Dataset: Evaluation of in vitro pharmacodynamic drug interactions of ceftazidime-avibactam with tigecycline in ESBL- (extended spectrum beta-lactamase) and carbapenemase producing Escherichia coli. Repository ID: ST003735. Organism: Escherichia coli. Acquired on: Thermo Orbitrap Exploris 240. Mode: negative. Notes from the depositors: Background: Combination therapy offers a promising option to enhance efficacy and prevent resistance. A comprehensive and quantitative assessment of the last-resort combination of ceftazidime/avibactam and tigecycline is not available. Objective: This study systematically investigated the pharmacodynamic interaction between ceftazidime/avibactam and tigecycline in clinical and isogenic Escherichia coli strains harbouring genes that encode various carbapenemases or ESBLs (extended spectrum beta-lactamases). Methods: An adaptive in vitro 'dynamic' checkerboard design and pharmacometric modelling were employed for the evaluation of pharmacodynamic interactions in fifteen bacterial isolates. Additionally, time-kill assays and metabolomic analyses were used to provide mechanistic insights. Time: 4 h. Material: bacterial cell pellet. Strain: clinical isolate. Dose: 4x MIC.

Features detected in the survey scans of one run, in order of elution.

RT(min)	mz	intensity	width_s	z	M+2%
4.09	167.8369	2.3e5	6	-	-
4.10	61.0182	2.0e6	2	-	-
4.10	179.0384	1.3e5	58	-	-
4.10	304.9793	1.0e5	32	-	-
4.11	316.1882	1.3e5	16	-	-
4.11	145.0522	8.4e4	7	-	-
4.13	194.9061	3.5e5	32	-	-
4.13	107.0365	1.3e5	6	-	-
4.13	132.0569	9.3e4	6	-	-
4.16	61.0182	2.0e6	4	-	-
4.16	87.0089	3.7e5	16	-	-
4.16	236.9531	1.2e5	39	-	-
4.19	167.8370	1.6e5	14	-	-
4.20	283.0687	4.9e5	12	1	-
4.21	73.0296	9.6e5	6	-	-
4.22	106.0412	1.8e6	6	-	-
4.22	107.0365	1.3e5	5	-	-
4.24	61.0182	2.1e6	6	-	-
4.24	141.0171	9.6e5	6	-	-
4.26	208.9349	1.2e5	44	-	-
4.30	61.0182	2.1e6	4	-	-
4.32	134.8949	2.0e5	13	-	-
4.34	171.0679	1.2e5	4	-	-
4.34	186.0788	8.5e4	4	-	-
4.36	73.0296	6.4e5	4	-	-
4.36	65.0146	5.0e5	37	-	-
4.36	107.0365	1.8e5	4	-	-
4.36	124.0518	1.1e5	11	-	-
4.36	145.0522	1.1e5	4	-	-
4.36	132.0569	1.0e5	4	-	-
4.36	107.0446	9.7e4	3	-	-
4.36	130.0413	8.0e4	4	-	-
4.37	61.0182	2.1e6	3	-	-
4.38	136.8634	1.1e5	11	-	-
4.38	303.0505	8.5e4	13	1	-
4.39	179.0384	1.2e5	6	-	-
4.39	133.9920	9.9e4	86	-	-
4.41	330.0696	1.6e5	11	-	-
4.42	61.0182	2.0e6	4	-	-
4.42	141.0171	1.1e6	4	-	-
4.43	106.0412	1.7e6	2	1	-
4.43	107.0365	1.3e5	3	-	-
4.43	145.0522	9.1e4	4	-	-
4.44	61.0182	2.1e6	4	-	-
4.49	61.0182	2.1e6	2	-	-
4.49	156.9911	3.7e5	81	-	-
4.49	261.1247	3.6e5	16	-	-
4.51	61.0182	2.1e6	8	-	-
4.51	132.8681	4.9e5	4	-	-
4.53	241.1197	1.8e5	12	-	-
4.55	132.8681	5.1e5	3	-	-
4.55	83.0252	4.1e5	16	-	-
4.57	170.8335	5.9e5	9	-	-
4.57	259.0760	1.8e5	14	1	-
4.59	141.0171	1.1e6	7	-	-
4.59	146.9662	1.0e6	29	-	-
4.61	132.8681	5.6e5	4	-	-
4.63	146.9662	1.1e6	3	-	-
4.63	170.8335	7.9e5	4	1	-
4.67	61.0182	2.0e6	3	-	-
4.69	137.1047	1.8e6	25	-	-
4.69	141.0171	1.2e6	6	-	-
4.69	180.9238	1.7e5	51	-	-
4.71	146.9661	1.2e6	4	-	-
4.72	61.0182	2.1e6	4	-	-
4.73	136.8634	1.7e5	21	-	-
4.74	164.0720	4.4e5	36	-	-
4.75	146.9661	1.4e6	3	-	-
4.75	106.0412	5.2e5	3	-	-
4.76	170.8334	1.0e6	11	-	-
4.79	146.9661	1.6e6	2	-	-
4.79	115.0402	2.5e5	15	-	-
4.80	169.0887	3.9e5	6	-	-
4.81	136.8634	1.8e5	5	-	-
4.82	132.8680	6.7e5	2	-	-
4.83	73.0296	9.1e5	12	-	-
4.84	146.9662	1.8e6	3	-	-
4.86	171.1029	9.3e4	5	-	-
4.87	130.0875	7.0e5	31	-	-
4.87	170.0880	2.0e5	4	-	-
4.87	150.0424	1.8e5	8	-	-
4.91	61.0182	2.2e6	14	-	-
4.91	73.0296	8.4e5	16	-	-
4.91	170.0947	7.5e5	3	-	-
4.91	132.8681	6.9e5	17	-	-
4.91	355.1881	1.4e5	33	1	-
4.91	228.0507	1.2e5	20	-	-
4.91	60.0173	9.3e4	6	-	-
4.92	170.0871	2.7e5	6	-	-
4.92	170.0852	1.1e5	11	-	-
4.93	153.0655	1.1e6	6	-	-
4.93	356.1722	4.0e5	192	1	-
4.93	376.1537	2.2e5	13	-	-
4.93	170.0612	2.0e5	3	-	-
4.93	346.0545	8.2e4	13	-	-
4.94	170.1218	2.1e5	4	-	-
4.94	308.1270	8.0e4	12	-	-
4.95	309.9517	1.3e5	10	-	-
4.95	328.0816	1.0e5	15	-	-
4.96	169.0888	1.7e6	5	-	-
4.96	305.9560	5.1e5	13	-	-
4.96	379.1477	3.8e5	11	1	-
4.96	255.0697	3.6e5	17	-	-
4.96	312.1039	1.7e5	15	1	-
4.96	344.0577	1.7e5	11	-	-
4.96	171.0892	1.7e5	12	-	-
4.96	346.0274	1.6e5	13	-	-
4.96	254.0706	1.3e5	6	-	-
4.96	423.1822	1.1e5	12	1	-
4.96	72.0092	8.2e4	5	-	-
4.97	153.0656	1.4e6	8	1	-
4.97	252.0952	6.1e5	16	1	-
4.97	363.1737	5.7e5	11	-	-
4.97	172.0963	1.8e5	12	-	-
4.97	136.8634	1.7e5	20	-	-
4.97	271.0436	1.1e5	18	-	-
4.97	461.1505	8.4e4	16	-	-
4.97	445.1766	8.0e4	13	-	-
4.98	61.0182	2.2e6	5	-	-
4.98	357.1535	1.2e5	9	-	-
4.98	278.0008	8.8e4	20	-	-
4.99	169.0888	1.5e6	5	-	-
4.99	227.1041	6.7e5	9	1	-
4.99	303.9590	4.9e5	14	-	-
4.99	307.9536	2.9e5	12	1	-
4.99	290.0997	2.4e5	8	-	-
5.00	171.0954	1.4e6	10	-	-
5.00	268.0691	2.8e5	17	-	-
5.00	170.0609	1.8e5	6	-	-
5.01	170.1212	1.5e5	4	-	-
5.02	170.0990	9.2e4	13	-	-
5.03	61.0182	2.2e6	7	-	-
5.03	170.8335	1.1e6	8	-	-
5.03	106.0412	3.7e5	3	-	-
5.03	170.0970	2.2e5	4	-	-
5.03	295.2645	1.5e5	142	-	-
5.06	171.0954	9.4e5	6	-	-
5.07	61.0182	2.1e6	2	-	-
5.08	141.0172	1.3e6	12	-	-
5.09	61.0181	2.2e6	2	-	-
5.09	89.0245	2.9e5	55	-	-
5.09	179.0384	1.2e5	30	-	-
5.10	330.1860	1.2e5	16	-	-
5.11	306.0582	8.4e4	10	-	-
5.13	168.8366	8.5e5	17	-	-
5.14	243.0625	3.9e5	10	1	-
5.16	141.0171	1.2e6	3	-	-
5.17	179.0383	1.4e5	8	-	-
5.17	235.9538	1.1e5	35	-	-
5.19	61.0182	2.2e6	10	-	-
5.20	106.0412	5.6e5	2	-	-
5.20	228.0646	8.7e4	13	-	-
5.21	222.0823	2.0e5	15	-	-
5.21	221.8008	1.4e5	40	-	-
5.21	176.8263	1.1e5	7	-	-
5.21	225.7961	9.0e4	35	-	-
5.22	219.1078	6.4e5	15	1	-
5.22	132.8681	5.3e5	8	-	-
5.22	297.1985	2.6e5	11	-	-
5.22	290.1813	1.5e5	11	-	-
5.22	136.8634	1.5e5	11	-	-
5.22	313.1725	1.5e5	9	-	-
5.22	295.0939	1.3e5	16	-	-
5.22	357.2075	1.2e5	9	-	-
5.22	306.1553	1.1e5	9	-	-
5.23	146.9662	2.3e6	18	-	-
5.23	136.1014	8.5e5	7	-	-
5.23	235.0818	2.9e5	14	-	-
5.23	343.1662	2.1e5	11	-	-
5.23	212.0907	1.9e5	13	1	-
5.23	223.7987	1.5e5	37	-	-
5.23	231.1353	9.0e4	25	-	-
5.23	272.0992	8.2e4	14	-	-
5.23	350.1903	8.0e4	10	1	-
5.24	270.9716	1.4e5	11	-	-
5.24	176.8266	1.1e5	3	-	-
5.24	233.0926	8.8e4	10	-	-
5.25	197.8524	8.8e5	14	-	-
5.25	279.1163	2.3e5	14	-	-
5.25	316.0789	2.1e5	9	1	-
5.25	313.9313	8.9e4	26	-	-
5.26	168.8365	1.1e6	11	-	-
5.27	209.9493	2.6e5	44	-	-
5.30	61.0182	2.2e6	8	-	-
5.30	164.0581	9.8e4	11	-	-
5.31	137.1073	1.9e5	10	-	-
5.31	179.0384	1.2e5	11	-	-
5.32	73.0296	6.6e5	15	-	-
5.35	156.9911	4.2e5	42	-	-
5.37	61.0182	2.0e6	3	-	-
5.38	132.8681	5.9e5	12	-	-
5.40	141.0171	1.4e6	12	-	-
5.41	170.8335	2.0e6	21	-	-
5.41	224.8714	9.0e4	31	-	-
5.42	174.8292	3.6e5	23	-	-
5.42	89.0245	2.9e5	13	-	-
5.42	136.8634	1.4e5	8	-	-
5.43	197.8524	1.6e6	8	-	-
5.45	176.8264	1.3e5	8	-	-
5.46	170.8335	2.3e6	7	-	-
5.46	168.8365	1.4e6	11	-	-
5.47	61.0182	2.1e6	5	-	-
5.47	141.0172	1.4e6	4	-	-
5.48	195.8555	1.3e6	26	-	-
5.48	156.9911	4.5e5	8	-	-
5.48	180.9238	1.5e5	17	-	-
5.48	222.8745	1.2e5	30	-	-
5.49	274.0935	1.7e5	8	-	-
5.50	176.8264	1.4e5	5	-	-
5.52	141.0171	1.3e6	8	-	-
5.52	73.0296	6.1e5	5	-	-
5.52	337.0895	1.3e5	9	1	-
5.55	227.1404	4.4e5	18	-	-
5.55	136.8634	1.3e5	7	-	-
5.58	61.0182	2.1e6	12	-	-
5.60	106.0412	1.4e5	3	-	-
5.60	179.0384	1.3e5	19	-	-
5.61	146.9662	1.9e6	10	-	-
5.61	137.1064	2.6e5	3	-	-
5.63	176.8264	1.2e5	6	-	-
5.64	73.0296	5.6e5	7	-	-
5.66	89.0245	3.3e5	14	-	-
5.66	295.0940	1.4e5	13	-	-
5.67	136.1077	1.4e5	10	1	14
5.67	212.0907	1.1e5	14	-	-
5.68	61.0182	2.2e6	2	-	-
5.68	219.1079	6.1e5	14	-	-
5.68	235.0818	2.9e5	13	-	-
5.68	279.1164	2.6e5	13	-	-
5.68	297.1986	1.9e5	9	-	-
5.68	176.8264	1.3e5	3	-	-
5.68	313.1726	1.2e5	9	-	-
5.69	146.9662	2.2e6	19	-	-
5.69	170.0921	8.7e5	24	-	-
5.69	136.1014	7.7e5	11	-	-
5.69	272.9687	2.2e5	12	1	48
5.69	357.2076	1.2e5	8	1	-
5.70	270.9717	1.9e5	15	-	-
5.70	343.1663	1.1e5	10	-	-
5.72	176.8264	1.4e5	3	-	-
5.73	141.0171	1.3e6	8	-	-
5.74	61.0182	2.2e6	2	-	-
5.77	61.0182	2.1e6	3	-	-
5.78	141.0171	1.4e6	2	-	-
5.79	201.8485	3.1e5	31	-	-
5.80	73.0296	5.2e5	3	-	-
5.80	176.8264	1.8e5	3	-	-
5.80	179.0384	1.0e5	9	-	-
5.81	197.8525	1.9e6	24	1	25
5.81	168.8365	1.8e6	4	-	-
5.81	195.8555	1.6e6	10	-	-
5.81	174.8292	5.1e5	26	-	-
5.81	174.8274	2.1e5	26	-	-
5.82	61.0182	2.2e6	4	-	-
5.84	73.0296	4.8e5	4	-	-
5.84	180.9238	1.5e5	23	-	-
5.87	141.0171	1.5e6	6	-	-
5.89	156.9911	5.3e5	4	-	-
5.89	296.0739	2.6e5	8	1	-
5.90	203.0829	9.7e4	11	1	-
5.91	61.0182	2.1e6	2	-	-
5.91	73.0296	5.3e5	8	-	-
5.92	156.9911	5.2e5	4	-	-
5.93	132.8681	6.4e5	9	-	-
5.93	89.0245	3.4e5	13	-	-
5.93	179.0384	9.7e4	4	-	-
5.94	134.8651	3.2e5	17	-	-
5.96	217.0033	1.1e6	46	-	-
5.96	89.0245	3.3e5	2	-	-
5.96	283.0288	8.8e4	20	-	-
5.98	176.0931	4.4e5	11	1	-
5.98	134.8663	1.8e5	17	-	-
6.03	202.0265	2.4e5	88	1	-
6.04	73.0296	4.9e5	5	-	-
6.04	234.9761	2.3e5	76	-	-
6.04	136.8635	1.6e5	30	-	-
6.05	201.0258	2.2e6	99	1	-
6.05	217.0033	1.2e6	40	-	-
6.06	141.0171	1.6e6	14	-	-
6.06	156.9911	5.9e5	8	-	-
6.06	106.0413	4.2e5	3	-	-
6.06	240.9699	3.8e5	74	-	-
6.06	176.8264	2.4e5	3	-	-
6.07	61.0182	2.1e6	5	-	-
6.07	244.9656	1.6e5	76	-	-
6.09	197.8525	2.2e6	5	1	24
6.09	195.8555	2.0e6	6	-	-
6.09	73.0296	4.9e5	3	-	-
6.09	201.8485	3.8e5	6	-	-
6.09	242.9667	2.2e5	74	-	-
6.09	236.9716	9.1e4	67	-	-
6.09	218.0067	8.1e4	74	-	-
6.10	78.9189	1.6e5	2	-	-
6.11	80.9169	2.0e5	2	-	-
6.12	61.0182	2.2e6	6	-	-
6.12	148.0440	1.8e5	4	-	-
6.12	182.8108	8.5e4	11	-	-
6.13	241.8025	1.2e6	7	-	-
6.13	243.7999	1.0e6	7	1	35
6.13	239.8050	8.1e5	7	-	-
6.13	247.7956	9.1e4	7	-	-
6.14	212.7860	2.2e6	8	-	-
6.14	220.7768	5.0e5	8	-	-
6.14	235.9739	3.5e5	84	-	-
6.14	203.0233	3.0e5	88	-	-
6.14	222.7736	9.0e4	7	-	-
6.15	285.7522	3.2e5	5	-	-
6.15	287.7499	2.9e5	5	1	51
6.15	215.7840	1.8e5	7	1	-
6.15	300.6850	1.4e5	4	-	-
6.15	283.7545	1.3e5	6	-	-
6.15	226.7612	1.1e5	6	-	-
6.16	256.7355	9.4e5	6	-	-
6.16	222.7651	6.6e5	6	-	-
6.16	224.7631	5.6e5	6	-	-
6.16	304.6806	5.6e5	4	1	72
6.16	73.0296	4.7e5	4	-	-
6.16	264.7264	4.7e5	6	-	-
6.16	302.6828	4.0e5	4	-	-
6.16	220.7671	2.9e5	6	-	-
6.16	308.6763	1.8e5	4	-	-
6.16	169.8499	1.8e5	7	-	-
6.16	266.7240	9.2e4	6	-	-
6.17	80.9169	4.4e5	6	-	-
6.17	78.9190	4.3e5	7	-	-
6.17	165.8947	1.2e5	7	-	-
6.17	167.8518	1.1e5	8	-	-
6.17	379.8195	8.3e4	5	-	-
6.18	61.0182	2.2e6	4	1	-
6.18	148.0440	5.9e5	4	-	-
6.18	219.7789	1.2e5	8	-	-
6.18	163.8968	8.7e4	7	-	-
6.19	178.8156	8.1e5	10	-	-
6.19	176.8176	5.5e5	10	-	-
6.19	333.8719	3.5e5	6	-	-
6.19	180.8132	2.5e5	10	-	-
6.19	331.8745	2.0e5	6	-	-
6.20	335.8695	2.8e5	6	1	40
6.20	282.0847	1.7e5	7	1	-
6.21	172.8324	3.9e5	19	-	-
6.21	60.0194	8.1e4	2	-	-
6.23	132.8681	5.6e5	3	-	-
6.23	255.0094	9.4e4	13	-	-
6.24	61.0182	2.1e6	3	-	-
6.24	176.8264	3.8e5	11	-	-
6.24	252.0349	2.2e5	14	-	-
6.24	356.1723	1.9e5	13	-	-
6.24	312.0471	1.3e5	14	-	-
6.26	289.9217	1.2e6	9	1	46
6.26	73.0296	4.9e5	6	-	-
6.26	293.9175	2.2e5	9	-	-
6.26	283.9079	1.8e5	8	-	-
6.26	136.8635	1.7e5	12	-	-
6.26	346.0274	1.0e5	11	-	-
6.26	235.9539	9.0e4	14	-	-
6.27	148.0440	1.2e6	9	1	6
6.27	287.9248	9.6e5	9	-	-
6.27	331.1048	2.5e5	9	-	-
6.27	134.8663	2.1e5	19	-	-
6.27	105.0510	9.9e4	10	-	-
6.27	278.0008	8.2e4	10	-	-
6.27	314.9439	8.1e4	7	-	-
6.28	153.0545	4.0e5	11	-	-
6.28	239.0355	3.2e5	14	-	-
6.28	153.0608	1.7e5	9	1	44
6.28	162.9402	9.3e4	91	-	-
6.29	61.0182	2.1e6	2	-	-
6.29	132.8681	6.7e5	9	-	-
6.29	73.0296	5.1e5	6	-	-
6.29	156.0536	4.3e5	10	-	-
6.29	347.0790	1.6e5	9	-	-
6.29	281.9109	1.3e5	9	-	-
6.29	391.1139	1.1e5	9	-	-
6.29	285.9053	9.1e4	8	-	-
6.30	236.0609	4.5e5	15	1	-
6.30	134.8651	3.7e5	19	-	-
6.30	296.0695	2.0e5	14	-	-
6.30	106.0412	1.6e5	2	-	-
6.30	212.0165	1.4e5	14	-	-
6.30	217.1196	9.5e4	12	-	-
6.31	281.0993	1.8e6	6	1	2
6.31	351.9710	1.8e5	7	1	-
6.32	254.0804	1.8e5	6	1	33
6.32	437.2148	9.3e4	4	1	-
6.33	353.9680	2.3e5	7	1	64
6.33	179.0384	1.0e5	44	-	-
6.35	61.0183	2.1e6	3	-	-
6.35	89.0245	6.0e5	24	-	-
6.39	141.0172	1.8e6	19	-	-
6.39	89.0245	6.6e5	12	1	-
6.41	89.0245	6.7e5	2	-	-
6.41	200.8505	9.5e4	24	-	-
6.42	61.0182	2.1e6	4	-	-
6.42	73.0296	4.9e5	6	-	-
6.42	175.8286	1.2e5	35	-	-
6.45	170.0921	4.2e5	19	-	-
6.45	136.8635	1.3e5	40	-	-
6.46	195.8555	1.7e6	26	-	-
6.46	156.9911	5.6e5	9	-	-
6.46	176.8264	5.4e5	29	-	-
